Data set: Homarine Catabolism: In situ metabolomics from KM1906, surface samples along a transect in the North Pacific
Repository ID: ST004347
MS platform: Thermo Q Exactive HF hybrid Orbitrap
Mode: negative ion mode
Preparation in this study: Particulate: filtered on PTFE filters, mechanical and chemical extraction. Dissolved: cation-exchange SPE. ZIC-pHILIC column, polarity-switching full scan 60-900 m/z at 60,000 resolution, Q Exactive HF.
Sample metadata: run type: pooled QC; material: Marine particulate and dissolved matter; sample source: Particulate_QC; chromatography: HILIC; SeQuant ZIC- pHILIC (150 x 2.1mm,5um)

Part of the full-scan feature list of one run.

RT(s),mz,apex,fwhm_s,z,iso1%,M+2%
1183,147.029,5.8e4,16,-,-,-
1184,313.931,6.1e4,11,-,-,-
1184,293.891,5.4e4,6,-,-,-
1185,473.846,8.5e4,18,-,-,-
1185,252.924,7.0e4,29,-,-,-
1186,227.201,5.2e4,7,-,-,-
1187,220.936,7.2e4,9,-,-,-
1188,157.051,2.4e5,13,-,-,-
1188,211.911,1.1e5,7,-,-,-
1188,140.046,8.8e4,34,-,-,-
1188,113.034,7.9e4,27,-,-,-
1188,397.864,7.4e4,13,-,-,-
1188,174.067,6.6e4,9,-,-,-
1189,73.028,3.3e5,189,-,-,-
1189,61.017,1.5e5,8,-,-,-
1190,215.082,5.8e4,10,-,-,-
1190,72.008,5.3e4,7,-,-,-
1192,187.097,5.7e4,8,-,-,-
1192,313.931,5.2e4,16,-,-,-
1193,395.868,6.7e4,14,-,-,-
1195,138.986,6.2e4,29,-,-,-
1195,380.906,5.3e4,20,-,-,-
1196,89.013,8.5e4,7,-,-,-
1196,190.073,7.7e4,26,-,-,-
1198,100.003,8.0e4,19,-,-,-
1198,98.035,7.8e4,15,-,-,-
1198,129.030,7.5e4,18,-,-,-
1198,518.850,7.5e4,36,-,-,-
1198,139.050,6.4e4,7,-,-,-
1198,312.899,5.8e4,13,-,-,-
1199,413.879,8.4e4,137,-,-,-
1199,206.163,6.3e4,9,-,-,-
1199,359.880,5.5e4,5,-,-,-
1200,61.017,3.1e5,7,-,-,-
1200,134.972,1.8e5,113,-,-,-
1200,212.236,9.4e4,8,-,-,-
1200,196.903,8.6e4,37,-,-,-
1200,61.036,5.6e4,8,-,-,-
1200,72.008,5.3e4,6,-,-,-
1202,216.089,1.2e5,11,-,-,-
